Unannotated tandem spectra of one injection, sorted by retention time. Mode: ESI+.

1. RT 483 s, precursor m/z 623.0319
MZ | 269.923 | 289.931 | 291.925 | 331.943 | 333.939 | 351.950 | 353.947 | 373.956 | 393.963 | 413.971 | 415.966 | 455.982 | 457.980 | 475.990 | 477.984 | 540.004 | 541.006 | 558.016 | 623.032
Relative | 40 | 48 | 39 | 111 | 38 | 74 | 39 | 38 | 191 | 136 | 114 | 155 | 58 | 182 | 305 | 919 | 117 | 298 | 1000

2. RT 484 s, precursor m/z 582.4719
MZ | 69.034 | 71.048 | 81.037 | 84.995 | 91.019 | 95.052 | 109.071 | 121.069 | 123.088 | 144.077 | 147.053 | 147.092 | 157.029 | 165.104 | 239.222 | 257.232 | 262.233 | 267.144 | 268.151 | 275.248 | 558.011 | 582.472
Relative | 17 | 21 | 40 | 139 | 16 | 41 | 34 | 16 | 94 | 62 | 15 | 115 | 35 | 94 | 25 | 38 | 18 | 160 | 23 | 23 | 66 | 1000

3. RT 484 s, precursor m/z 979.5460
MZ | 107.058 | 184.052 | 253.078 | 275.150 | 293.175 | 373.183 | 403.250 | 439.373 | 475.316 | 565.155 | 655.424 | 677.307 | 705.341 | 706.342 | 976.559 | 976.892 | 977.559 | 977.607 | 979.543
Relative | 54 | 88 | 44 | 44 | 44 | 50 | 95 | 59 | 42 | 51 | 56 | 55 | 56 | 62 | 68 | 42 | 46 | 65 | 1000

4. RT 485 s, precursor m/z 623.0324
MZ | 269.923 | 289.931 | 331.943 | 351.951 | 353.947 | 393.963 | 413.971 | 415.967 | 455.983 | 457.978 | 475.989 | 477.985 | 540.004 | 541.007 | 558.015 | 623.032
Relative | 37 | 47 | 95 | 68 | 36 | 185 | 122 | 118 | 168 | 49 | 199 | 325 | 845 | 96 | 266 | 1000

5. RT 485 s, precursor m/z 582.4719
MZ | 84.996 | 85.067 | 95.054 | 121.074 | 123.089 | 131.002 | 135.090 | 144.076 | 147.090 | 157.027 | 166.110 | 177.074 | 239.223 | 257.237 | 267.143 | 297.191 | 310.201 | 326.217 | 393.959 | 523.390 | 558.011 | 582.471
Relative | 161 | 26 | 30 | 52 | 95 | 18 | 30 | 79 | 49 | 58 | 18 | 19 | 64 | 29 | 114 | 44 | 19 | 29 | 20 | 24 | 68 | 1000

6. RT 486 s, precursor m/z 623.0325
MZ | 269.924 | 289.931 | 329.948 | 331.945 | 351.951 | 393.964 | 413.970 | 415.966 | 455.983 | 457.979 | 475.990 | 477.985 | 478.983 | 540.004 | 541.007 | 558.015 | 623.032
Relative | 37 | 64 | 36 | 106 | 72 | 192 | 121 | 110 | 150 | 49 | 183 | 282 | 45 | 810 | 106 | 274 | 1000

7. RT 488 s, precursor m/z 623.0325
MZ | 125.965 | 289.930 | 331.944 | 351.950 | 393.964 | 413.971 | 415.967 | 455.983 | 457.979 | 475.990 | 477.986 | 540.005 | 541.006 | 558.014 | 623.032
Relative | 39 | 51 | 89 | 65 | 165 | 109 | 108 | 156 | 47 | 169 | 321 | 770 | 79 | 276 | 1000

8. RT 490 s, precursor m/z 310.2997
MZ | 72.009 | 83.051 | 84.052 | 95.056 | 100.044 | 114.064 | 123.090 | 128.079 | 142.098 | 143.100 | 156.115 | 170.132 | 172.976 | 184.868 | 198.165 | 213.185 | 218.847 | 227.204 | 240.219 | 254.230 | 256.255 | 310.299
Relative | 310 | 49 | 64 | 42 | 128 | 244 | 39 | 105 | 111 | 65 | 159 | 46 | 37 | 93 | 99 | 37 | 42 | 39 | 39 | 81 | 60 | 1000

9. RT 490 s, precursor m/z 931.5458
MZ | 104.075 | 119.056 | 184.053 | 341.299 | 390.017 | 451.246 | 505.353 | 522.383 | 563.523 | 566.548 | 567.551 | 653.316 | 679.334 | 680.333 | 681.345 | 770.500 | 873.539 | 911.634 | 912.665 | 928.676 | 929.699 | 931.547
Relative | 43 | 25 | 95 | 28 | 23 | 22 | 23 | 28 | 25 | 239 | 64 | 75 | 35 | 33 | 31 | 24 | 67 | 22 | 24 | 38 | 33 | 1000

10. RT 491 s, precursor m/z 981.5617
MZ | 333.238 | 359.254 | 365.100 | 517.269 | 679.334 | 680.334 | 681.343 | 705.350 | 706.355 | 820.507 | 979.553 | 981.561
Relative | 9 | 6 | 6 | 7 | 68 | 37 | 8 | 25 | 9 | 8 | 6 | 1000

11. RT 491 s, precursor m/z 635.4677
MZ | 93.038 | 119.058 | 121.073 | 131.058 | 133.075 | 145.076 | 147.091 | 149.109 | 157.079 | 159.093 | 161.111 | 175.128 | 185.111 | 187.127 | 201.145 | 241.180 | 267.199 | 283.194 | 285.209 | 333.233 | 334.234 | 635.468
Relative | 158 | 243 | 272 | 184 | 264 | 188 | 195 | 255 | 171 | 225 | 238 | 173 | 192 | 243 | 277 | 205 | 318 | 194 | 239 | 799 | 163 | 1000

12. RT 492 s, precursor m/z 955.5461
MZ | 99.014 | 105.043 | 109.071 | 159.098 | 163.037 | 173.109 | 184.050 | 283.003 | 285.209 | 333.232 | 335.255 | 359.246 | 390.024 | 518.493 | 587.545 | 644.012 | 677.334 | 678.333 | 681.344 | 953.530 | 953.640 | 955.542
Relative | 43 | 59 | 38 | 56 | 35 | 35 | 43 | 51 | 35 | 278 | 41 | 103 | 74 | 34 | 37 | 36 | 102 | 45 | 81 | 36 | 35 | 1000

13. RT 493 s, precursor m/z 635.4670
MZ | 95.054 | 107.056 | 119.057 | 133.074 | 149.074 | 149.109 | 159.094 | 161.108 | 173.111 | 175.124 | 185.111 | 187.126 | 199.130 | 201.146 | 241.178 | 267.199 | 285.210 | 333.233 | 334.237 | 359.247 | 543.419 | 635.466
Relative | 186 | 216 | 322 | 226 | 256 | 241 | 312 | 265 | 244 | 381 | 210 | 207 | 177 | 319 | 200 | 318 | 290 | 1000 | 243 | 226 | 257 | 890

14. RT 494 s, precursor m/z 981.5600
MZ | 119.058 | 183.094 | 213.148 | 226.931 | 327.183 | 341.197 | 349.857 | 361.271 | 390.304 | 451.315 | 538.526 | 679.332 | 680.338 | 705.345 | 819.516 | 895.534 | 918.568 | 981.561
Relative | 17 | 13 | 16 | 14 | 13 | 26 | 13 | 18 | 14 | 17 | 15 | 74 | 23 | 23 | 15 | 13 | 13 | 1000

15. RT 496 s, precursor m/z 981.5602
MZ | 121.074 | 147.058 | 184.049 | 264.911 | 309.074 | 451.310 | 462.192 | 679.333 | 680.326 | 681.339 | 705.350 | 819.524 | 821.520 | 831.535 | 918.563 | 981.562
Relative | 30 | 22 | 42 | 21 | 20 | 23 | 19 | 57 | 45 | 21 | 28 | 39 | 20 | 23 | 34 | 1000

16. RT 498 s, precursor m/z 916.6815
MZ | 86.063 | 104.077 | 105.081 | 184.052 | 341.207 | 368.041 | 492.376 | 493.383 | 510.389 | 511.394 | 512.400 | 530.527 | 548.531 | 549.542 | 572.342 | 573.344 | 587.552 | 590.355 | 898.676 | 899.679 | 914.636 | 916.679
Relative | 20 | 479 | 32 | 277 | 28 | 28 | 55 | 32 | 527 | 205 | 26 | 34 | 64 | 55 | 65 | 32 | 21 | 35 | 109 | 46 | 20 | 1000

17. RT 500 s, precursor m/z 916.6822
MZ | 86.065 | 104.077 | 124.976 | 154.987 | 184.053 | 264.252 | 492.377 | 493.382 | 510.390 | 511.392 | 512.392 | 530.532 | 548.534 | 549.543 | 572.344 | 573.358 | 591.373 | 898.673 | 899.690 | 913.633 | 914.628 | 916.685
Relative | 33 | 557 | 46 | 27 | 137 | 33 | 44 | 29 | 531 | 183 | 25 | 41 | 49 | 34 | 93 | 28 | 27 | 113 | 50 | 33 | 38 | 1000

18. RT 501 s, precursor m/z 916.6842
MZ | 104.077 | 154.986 | 184.052 | 433.311 | 492.374 | 510.388 | 511.393 | 512.393 | 531.530 | 548.540 | 549.542 | 572.346 | 587.548 | 590.356 | 625.213 | 675.427 | 898.675 | 899.673 | 914.642 | 916.681
Relative | 371 | 27 | 162 | 23 | 51 | 575 | 178 | 48 | 30 | 106 | 27 | 68 | 20 | 20 | 24 | 19 | 50 | 65 | 34 | 1000

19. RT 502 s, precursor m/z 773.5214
MZ | 83.017 | 105.039 | 121.072 | 123.090 | 133.073 | 145.077 | 159.096 | 161.106 | 163.127 | 173.108 | 184.053 | 185.058 | 185.111 | 241.177 | 243.192 | 259.187 | 333.232 | 334.234 | 335.247 | 336.252 | 337.261 | 612.484
Relative | 31 | 37 | 48 | 35 | 36 | 50 | 36 | 37 | 55 | 44 | 1000 | 94 | 31 | 53 | 45 | 53 | 191 | 73 | 163 | 65 | 41 | 33

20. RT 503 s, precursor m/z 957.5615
MZ | 104.075 | 109.036 | 129.029 | 283.000 | 335.245 | 339.188 | 391.030 | 518.487 | 520.506 | 532.394 | 644.010 | 656.331 | 679.333 | 680.336 | 681.349 | 682.356 | 795.502 | 901.567 | 902.583 | 953.611 | 955.564 | 957.559
Relative | 10 | 9 | 8 | 12 | 10 | 13 | 8 | 25 | 15 | 10 | 11 | 11 | 53 | 22 | 53 | 31 | 22 | 18 | 13 | 10 | 10 | 1000

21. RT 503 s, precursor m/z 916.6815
MZ | 104.077 | 166.038 | 184.051 | 184.869 | 185.057 | 368.045 | 436.339 | 492.377 | 510.390 | 511.394 | 512.386 | 530.520 | 546.517 | 548.542 | 549.542 | 572.343 | 573.353 | 590.351 | 898.674 | 899.683 | 914.636 | 916.680
Relative | 315 | 21 | 232 | 23 | 19 | 33 | 18 | 45 | 442 | 153 | 23 | 18 | 20 | 59 | 45 | 50 | 31 | 23 | 50 | 50 | 34 | 1000

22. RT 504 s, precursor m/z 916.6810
MZ | 86.065 | 104.078 | 184.052 | 337.174 | 368.040 | 433.308 | 492.383 | 510.324 | 510.391 | 511.392 | 512.392 | 530.529 | 546.521 | 548.536 | 549.541 | 572.347 | 854.573 | 897.586 | 898.673 | 899.677 | 914.591 | 916.682
Relative | 56 | 440 | 265 | 34 | 39 | 19 | 57 | 27 | 541 | 163 | 50 | 32 | 22 | 81 | 40 | 102 | 49 | 21 | 96 | 44 | 39 | 1000

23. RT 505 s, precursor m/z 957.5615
MZ | 184.052 | 225.197 | 239.123 | 265.153 | 271.152 | 335.251 | 337.171 | 338.170 | 390.027 | 500.473 | 518.488 | 532.371 | 560.354 | 619.393 | 641.412 | 679.332 | 681.350 | 901.567 | 938.627 | 939.609 | 955.539 | 957.560
Relative | 37 | 17 | 16 | 16 | 20 | 30 | 29 | 17 | 33 | 16 | 74 | 19 | 18 | 15 | 18 | 41 | 43 | 64 | 17 | 16 | 17 | 1000

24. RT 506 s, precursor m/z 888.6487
MZ | 85.067 | 104.077 | 166.042 | 184.053 | 207.978 | 375.281 | 482.356 | 483.368 | 510.390 | 511.393 | 518.486 | 519.500 | 520.509 | 521.511 | 544.313 | 572.350 | 701.603 | 870.637 | 871.639 | 885.662 | 886.616 | 888.650
Relative | 35 | 429 | 36 | 229 | 34 | 60 | 282 | 99 | 283 | 150 | 63 | 32 | 96 | 55 | 54 | 52 | 127 | 54 | 68 | 33 | 62 | 1000

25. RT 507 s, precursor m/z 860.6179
MZ | 104.077 | 105.081 | 149.105 | 163.058 | 184.052 | 184.871 | 185.043 | 225.021 | 277.132 | 323.188 | 405.262 | 408.318 | 464.334 | 482.355 | 483.359 | 484.362 | 544.315 | 842.606 | 843.604 | 844.745 | 857.524 | 860.619
Relative | 522 | 48 | 45 | 41 | 362 | 50 | 43 | 37 | 38 | 36 | 39 | 54 | 43 | 679 | 95 | 45 | 83 | 94 | 69 | 37 | 40 | 1000

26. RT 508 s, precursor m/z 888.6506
MZ | 104.078 | 166.040 | 184.051 | 482.356 | 483.356 | 500.482 | 510.388 | 511.387 | 512.388 | 518.495 | 520.501 | 521.516 | 522.510 | 544.315 | 572.347 | 701.607 | 702.618 | 870.635 | 871.633 | 885.582 | 886.616 | 888.649
Relative | 428 | 41 | 354 | 272 | 128 | 42 | 309 | 55 | 47 | 62 | 96 | 51 | 38 | 50 | 48 | 139 | 60 | 116 | 62 | 36 | 64 | 1000

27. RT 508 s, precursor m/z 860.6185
MZ | 104.077 | 105.081 | 154.984 | 183.041 | 184.052 | 184.871 | 196.053 | 207.978 | 279.161 | 339.190 | 464.350 | 465.359 | 482.356 | 483.360 | 484.371 | 544.315 | 545.323 | 840.580 | 842.612 | 843.611 | 858.559 | 860.618
Relative | 426 | 42 | 76 | 43 | 315 | 45 | 60 | 43 | 43 | 45 | 82 | 48 | 697 | 251 | 55 | 49 | 95 | 45 | 145 | 61 | 77 | 1000

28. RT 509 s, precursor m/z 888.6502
MZ | 104.077 | 184.052 | 185.052 | 346.785 | 368.039 | 482.358 | 483.362 | 484.365 | 492.374 | 510.386 | 511.399 | 518.492 | 520.507 | 544.317 | 572.349 | 701.605 | 702.605 | 703.613 | 870.640 | 871.667 | 886.611 | 888.646
Relative | 488 | 266 | 69 | 51 | 39 | 241 | 70 | 36 | 35 | 326 | 81 | 49 | 56 | 87 | 43 | 143 | 61 | 52 | 123 | 52 | 98 | 1000

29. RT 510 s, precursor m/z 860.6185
MZ | 104.077 | 184.052 | 184.865 | 185.060 | 339.290 | 348.780 | 405.267 | 415.309 | 447.284 | 464.352 | 482.359 | 483.359 | 544.315 | 791.468 | 842.613 | 843.601 | 857.566 | 858.582 | 860.619
Relative | 563 | 624 | 46 | 69 | 51 | 42 | 46 | 47 | 52 | 45 | 649 | 228 | 53 | 72 | 163 | 47 | 59 | 91 | 1000

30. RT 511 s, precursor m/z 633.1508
MZ | 93.037 | 184.874 | 197.116 | 225.043 | 226.028 | 262.241 | 266.233 | 267.236 | 313.177 | 321.172 | 356.062 | 357.062 | 357.202 | 486.464 | 487.469 | 504.477 | 505.477 | 598.397 | 598.894 | 631.415 | 631.468 | 633.150
Relative | 11 | 10 | 13 | 13 | 12 | 14 | 10 | 14 | 11 | 11 | 26 | 41 | 14 | 15 | 20 | 11 | 32 | 13 | 10 | 15 | 17 | 1000

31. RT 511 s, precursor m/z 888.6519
MZ | 104.077 | 105.080 | 154.985 | 184.053 | 482.355 | 483.356 | 492.388 | 502.494 | 510.394 | 511.391 | 518.495 | 519.500 | 520.504 | 521.503 | 544.316 | 572.348 | 701.609 | 702.617 | 870.653 | 871.640 | 886.627 | 888.649
Relative | 541 | 45 | 27 | 251 | 384 | 58 | 49 | 28 | 291 | 65 | 40 | 32 | 93 | 34 | 98 | 57 | 138 | 53 | 81 | 48 | 73 | 1000

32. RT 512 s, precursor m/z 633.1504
MZ | 83.015 | 105.040 | 131.061 | 147.093 | 149.071 | 184.058 | 191.085 | 203.162 | 263.240 | 313.166 | 321.172 | 322.176 | 331.182 | 337.168 | 357.059 | 360.015 | 486.458 | 487.465 | 505.470 | 631.397 | 631.452 | 633.150
Relative | 36 | 42 | 37 | 37 | 36 | 29 | 31 | 81 | 34 | 71 | 243 | 42 | 49 | 87 | 38 | 29 | 70 | 69 | 38 | 56 | 40 | 1000

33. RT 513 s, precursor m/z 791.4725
MZ | 85.072 | 119.058 | 133.075 | 184.053 | 185.054 | 191.989 | 325.269 | 333.234 | 341.208 | 415.309 | 515.270 | 516.265 | 517.276 | 518.273 | 519.273 | 649.418 | 707.455 | 787.641 | 788.524 | 788.653 | 789.551 | 791.472
Relative | 20 | 21 | 21 | 364 | 35 | 23 | 20 | 37 | 25 | 21 | 109 | 55 | 130 | 39 | 23 | 20 | 22 | 21 | 46 | 22 | 41 | 1000

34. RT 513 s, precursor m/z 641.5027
MZ | 95.054 | 109.072 | 184.056 | 260.222 | 261.224 | 262.238 | 264.250 | 280.255 | 327.216 | 334.301 | 336.252 | 355.179 | 498.463 | 499.469 | 500.479 | 502.497 | 516.477 | 517.477 | 518.487 | 520.508 | 638.451 | 639.420
Relative | 60 | 124 | 70 | 231 | 86 | 100 | 204 | 69 | 88 | 282 | 62 | 64 | 882 | 342 | 293 | 103 | 1000 | 403 | 308 | 115 | 72 | 118

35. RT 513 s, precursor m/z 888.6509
MZ | 104.078 | 184.053 | 184.865 | 350.031 | 373.270 | 375.289 | 482.358 | 483.365 | 502.505 | 510.392 | 511.390 | 518.491 | 520.500 | 521.503 | 544.310 | 701.614 | 702.609 | 870.595 | 870.642 | 871.642 | 886.609 | 888.648
Relative | 507 | 239 | 36 | 65 | 30 | 32 | 329 | 98 | 42 | 216 | 109 | 39 | 111 | 65 | 39 | 154 | 72 | 37 | 78 | 67 | 55 | 1000

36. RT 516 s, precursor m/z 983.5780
MZ | 347.085 | 519.292 | 543.296 | 681.348 | 682.353 | 683.355 | 705.349 | 706.353 | 821.514 | 822.518 | 981.547 | 983.576
Relative | 10 | 9 | 6 | 78 | 31 | 10 | 25 | 10 | 16 | 14 | 7 | 1000

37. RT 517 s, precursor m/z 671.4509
MZ | 187.091 | 195.093 | 264.251 | 308.282 | 337.169 | 355.179 | 356.181 | 357.193 | 371.180 | 373.192 | 374.194 | 415.202 | 416.205 | 528.508 | 530.524 | 546.523 | 548.539 | 611.428 | 612.430 | 669.426 | 669.532 | 671.451
Relative | 11 | 11 | 12 | 14 | 10 | 243 | 44 | 15 | 10 | 34 | 11 | 68 | 13 | 20 | 15 | 22 | 19 | 136 | 54 | 14 | 9 | 1000

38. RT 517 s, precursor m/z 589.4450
MZ | 131.058 | 159.058 | 169.080 | 171.095 | 185.078 | 187.092 | 189.108 | 195.098 | 197.076 | 203.125 | 213.109 | 215.088 | 231.122 | 253.144 | 279.162 | 289.168 | 297.173 | 315.184 | 316.188 | 333.198 | 558.016 | 587.544
Relative | 163 | 170 | 327 | 163 | 211 | 184 | 172 | 302 | 328 | 306 | 885 | 174 | 593 | 238 | 333 | 150 | 588 | 1000 | 232 | 257 | 154 | 450

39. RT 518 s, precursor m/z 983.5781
MZ | 335.186 | 355.183 | 404.283 | 464.175 | 500.483 | 672.458 | 673.427 | 681.345 | 682.353 | 705.331 | 706.353 | 818.607 | 980.611 | 980.651 | 981.689 | 983.574
Relative | 22 | 24 | 23 | 22 | 21 | 21 | 26 | 83 | 21 | 20 | 19 | 23 | 22 | 43 | 27 | 1000

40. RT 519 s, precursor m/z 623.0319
MZ | 287.934 | 289.931 | 290.913 | 329.948 | 331.943 | 351.950 | 353.947 | 373.957 | 393.964 | 413.971 | 415.966 | 455.983 | 457.980 | 475.990 | 477.985 | 478.981 | 540.004 | 541.008 | 558.014 | 559.017 | 623.032
Relative | 36 | 61 | 44 | 36 | 109 | 85 | 50 | 38 | 220 | 120 | 113 | 178 | 70 | 191 | 358 | 37 | 919 | 94 | 309 | 38 | 1000

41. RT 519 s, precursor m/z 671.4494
MZ | 145.077 | 261.169 | 262.239 | 308.285 | 313.174 | 314.187 | 339.182 | 341.157 | 355.182 | 356.179 | 357.191 | 373.190 | 415.204 | 528.516 | 530.528 | 546.534 | 549.539 | 611.428 | 612.434 | 613.431 | 669.414 | 671.450
Relative | 21 | 25 | 20 | 32 | 27 | 21 | 20 | 24 | 165 | 33 | 30 | 34 | 39 | 32 | 38 | 26 | 20 | 119 | 52 | 30 | 28 | 1000

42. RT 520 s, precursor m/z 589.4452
MZ | 129.043 | 169.078 | 171.093 | 185.112 | 187.094 | 189.106 | 191.086 | 197.075 | 203.132 | 213.108 | 215.086 | 231.120 | 253.142 | 279.159 | 280.164 | 289.169 | 297.174 | 315.186 | 316.187 | 558.013 | 587.229 | 587.547
Relative | 146 | 412 | 188 | 227 | 274 | 205 | 131 | 189 | 142 | 497 | 147 | 233 | 223 | 211 | 134 | 167 | 506 | 877 | 212 | 200 | 219 | 1000

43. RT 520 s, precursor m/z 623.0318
MZ | 289.930 | 331.943 | 351.951 | 353.946 | 373.956 | 393.963 | 395.958 | 413.971 | 415.967 | 455.982 | 457.979 | 475.989 | 477.986 | 478.982 | 540.004 | 541.007 | 558.015 | 559.019 | 623.032
Relative | 54 | 93 | 77 | 44 | 35 | 166 | 37 | 113 | 103 | 163 | 48 | 187 | 323 | 38 | 815 | 102 | 270 | 36 | 1000

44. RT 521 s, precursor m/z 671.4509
MZ | 95.053 | 184.867 | 262.235 | 308.277 | 313.164 | 355.181 | 356.187 | 357.194 | 373.192 | 374.195 | 415.200 | 416.209 | 528.504 | 530.525 | 546.534 | 548.532 | 549.541 | 611.430 | 612.434 | 613.437 | 669.439 | 671.449
Relative | 12 | 16 | 20 | 15 | 11 | 182 | 40 | 12 | 38 | 12 | 32 | 11 | 32 | 20 | 18 | 31 | 13 | 224 | 102 | 18 | 23 | 1000

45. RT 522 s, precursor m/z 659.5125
MZ | 126.005 | 245.208 | 262.238 | 263.242 | 280.249 | 292.251 | 296.247 | 341.201 | 355.180 | 356.182 | 369.195 | 429.216 | 486.471 | 498.464 | 516.474 | 517.477 | 518.480 | 534.485 | 535.488 | 536.495 | 597.414 | 657.435
Relative | 71 | 60 | 750 | 155 | 47 | 48 | 203 | 65 | 340 | 70 | 120 | 48 | 89 | 50 | 850 | 378 | 104 | 1000 | 461 | 101 | 59 | 710

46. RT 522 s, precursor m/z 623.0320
MZ | 289.930 | 290.914 | 291.926 | 309.207 | 331.943 | 351.951 | 353.946 | 373.956 | 393.964 | 395.958 | 413.970 | 415.966 | 455.983 | 457.979 | 475.989 | 477.985 | 478.984 | 540.004 | 541.006 | 558.016 | 559.019 | 623.031
Relative | 62 | 38 | 37 | 38 | 101 | 74 | 51 | 51 | 211 | 39 | 127 | 120 | 179 | 56 | 182 | 336 | 41 | 854 | 90 | 284 | 41 | 1000

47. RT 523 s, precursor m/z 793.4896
MZ | 80.914 | 121.072 | 127.012 | 146.956 | 184.053 | 185.020 | 217.172 | 278.939 | 352.789 | 356.219 | 358.228 | 517.275 | 613.539 | 657.438 | 737.527 | 737.570 | 738.553 | 790.593 | 791.529 | 791.653 | 793.489
Relative | 27 | 28 | 34 | 35 | 745 | 28 | 34 | 26 | 27 | 24 | 23 | 152 | 27 | 96 | 44 | 55 | 29 | 32 | 64 | 24 | 1000

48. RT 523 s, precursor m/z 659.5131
MZ | 245.209 | 262.239 | 263.242 | 296.247 | 350.294 | 355.176 | 357.193 | 369.196 | 370.198 | 429.217 | 486.463 | 498.460 | 516.474 | 517.478 | 518.480 | 534.485 | 535.490 | 536.495 | 597.409 | 639.420 | 657.433
Relative | 42 | 519 | 102 | 143 | 45 | 77 | 49 | 178 | 53 | 109 | 58 | 50 | 532 | 195 | 35 | 636 | 246 | 61 | 64 | 46 | 1000

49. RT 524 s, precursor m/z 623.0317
MZ | 289.930 | 331.944 | 351.951 | 393.963 | 413.970 | 415.967 | 455.981 | 457.980 | 475.990 | 477.985 | 478.983 | 540.004 | 541.007 | 558.015 | 623.031
Relative | 38 | 71 | 60 | 161 | 101 | 92 | 132 | 47 | 151 | 289 | 35 | 745 | 91 | 257 | 1000

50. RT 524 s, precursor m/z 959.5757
MZ | 321.303 | 336.242 | 519.302 | 657.346 | 681.349 | 682.352 | 683.355 | 793.493 | 797.518 | 798.521 | 817.490 | 818.496 | 956.616 | 959.576
Relative | 5 | 6 | 6 | 16 | 81 | 26 | 13 | 8 | 8 | 9 | 9 | 8 | 6 | 1000

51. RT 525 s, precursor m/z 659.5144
MZ | 245.212 | 262.239 | 263.243 | 278.235 | 292.249 | 296.247 | 341.201 | 343.212 | 350.297 | 355.184 | 357.192 | 369.194 | 429.219 | 486.458 | 498.465 | 516.475 | 517.476 | 518.484 | 534.486 | 535.488 | 536.496 | 657.434
Relative | 45 | 775 | 110 | 48 | 53 | 162 | 69 | 33 | 42 | 47 | 32 | 73 | 62 | 56 | 76 | 856 | 294 | 57 | 1000 | 352 | 78 | 489

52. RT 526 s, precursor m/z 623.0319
MZ | 289.929 | 331.944 | 351.950 | 393.962 | 413.972 | 415.966 | 455.983 | 457.977 | 475.989 | 477.985 | 478.983 | 540.004 | 541.006 | 558.016 | 623.032
Relative | 47 | 79 | 60 | 157 | 110 | 88 | 146 | 52 | 168 | 296 | 34 | 766 | 87 | 235 | 1000

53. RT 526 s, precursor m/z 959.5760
MZ | 337.159 | 359.224 | 429.169 | 441.230 | 500.481 | 518.495 | 519.484 | 681.350 | 682.351 | 683.366 | 732.557 | 817.497 | 901.583 | 956.600 | 957.792 | 959.578
Relative | 35 | 33 | 36 | 32 | 32 | 112 | 30 | 83 | 65 | 35 | 34 | 50 | 77 | 64 | 32 | 1000

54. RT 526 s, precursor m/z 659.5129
MZ | 184.868 | 245.208 | 262.238 | 263.241 | 278.235 | 292.251 | 293.255 | 296.246 | 339.182 | 350.295 | 355.180 | 357.195 | 369.199 | 486.469 | 498.466 | 516.473 | 517.479 | 518.484 | 534.488 | 535.489 | 536.495 | 657.439
Relative | 37 | 104 | 583 | 130 | 50 | 80 | 47 | 296 | 46 | 43 | 104 | 43 | 51 | 120 | 60 | 847 | 294 | 38 | 1000 | 313 | 72 | 292

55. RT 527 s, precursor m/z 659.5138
MZ | 95.054 | 126.005 | 184.868 | 245.210 | 262.238 | 263.243 | 274.239 | 278.237 | 296.244 | 297.245 | 350.299 | 355.175 | 486.462 | 498.471 | 516.476 | 517.480 | 518.482 | 534.485 | 535.491 | 536.494 | 641.488 | 657.432
Relative | 38 | 64 | 56 | 120 | 744 | 250 | 68 | 50 | 143 | 56 | 65 | 60 | 75 | 74 | 997 | 307 | 75 | 1000 | 427 | 74 | 40 | 132

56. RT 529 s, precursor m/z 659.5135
MZ | 95.055 | 245.212 | 262.239 | 263.240 | 264.249 | 274.239 | 292.252 | 296.244 | 297.252 | 341.197 | 355.178 | 357.194 | 429.219 | 486.462 | 498.464 | 516.476 | 517.479 | 518.490 | 534.485 | 535.488 | 536.490 | 657.429
Relative | 59 | 79 | 711 | 139 | 74 | 51 | 91 | 148 | 73 | 79 | 78 | 55 | 68 | 68 | 74 | 844 | 349 | 104 | 1000 | 372 | 53 | 134

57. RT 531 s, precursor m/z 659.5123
MZ | 119.057 | 121.073 | 184.869 | 201.108 | 262.238 | 263.244 | 274.242 | 292.249 | 296.245 | 341.201 | 343.213 | 355.193 | 369.196 | 429.222 | 487.464 | 500.472 | 516.474 | 517.477 | 518.480 | 534.487 | 535.491 | 657.428
Relative | 65 | 75 | 80 | 60 | 849 | 157 | 97 | 69 | 128 | 139 | 73 | 64 | 77 | 70 | 60 | 60 | 601 | 330 | 61 | 1000 | 354 | 282

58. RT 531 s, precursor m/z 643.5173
MZ | 95.055 | 184.867 | 245.213 | 256.246 | 262.239 | 263.242 | 264.257 | 280.252 | 334.300 | 370.264 | 498.466 | 500.479 | 501.482 | 502.491 | 516.475 | 518.491 | 519.494 | 520.505 | 521.507 | 522.525 | 641.424 | 643.514
Relative | 126 | 73 | 78 | 86 | 471 | 124 | 187 | 326 | 87 | 72 | 124 | 944 | 274 | 276 | 91 | 1000 | 299 | 239 | 102 | 123 | 85 | 81

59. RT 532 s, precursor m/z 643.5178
MZ | 184.870 | 262.239 | 263.240 | 264.255 | 280.252 | 325.202 | 355.177 | 498.465 | 500.481 | 501.482 | 502.495 | 503.497 | 516.476 | 518.489 | 519.493 | 520.503 | 521.503 | 522.520 | 625.506 | 640.511 | 641.424 | 643.516
Relative | 40 | 300 | 41 | 72 | 138 | 44 | 84 | 39 | 635 | 164 | 81 | 37 | 56 | 1000 | 459 | 155 | 65 | 83 | 68 | 62 | 77 | 105

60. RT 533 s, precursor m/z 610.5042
MZ | 84.996 | 95.055 | 96.058 | 109.072 | 135.093 | 144.076 | 147.092 | 151.124 | 160.097 | 173.111 | 175.126 | 193.139 | 195.095 | 200.937 | 215.163 | 259.190 | 295.175 | 325.200 | 335.249 | 337.165 | 608.670 | 610.503
Relative | 89 | 77 | 43 | 44 | 36 | 39 | 41 | 56 | 37 | 61 | 88 | 60 | 46 | 47 | 38 | 35 | 120 | 35 | 56 | 42 | 80 | 1000

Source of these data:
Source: Sarcophyton trocheliophorum
Instrument: maXis
Extract: dichloromethane-methanol (1:1)
Method: C18 reverse phase, ESI positive, maXis
Material: soft coral crude extract
Setting: Short Drop-Off, outer slope
Latitude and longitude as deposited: 7.26 N, 134.52 E
Study: Sarcophyton coral samples from Palau
MassIVE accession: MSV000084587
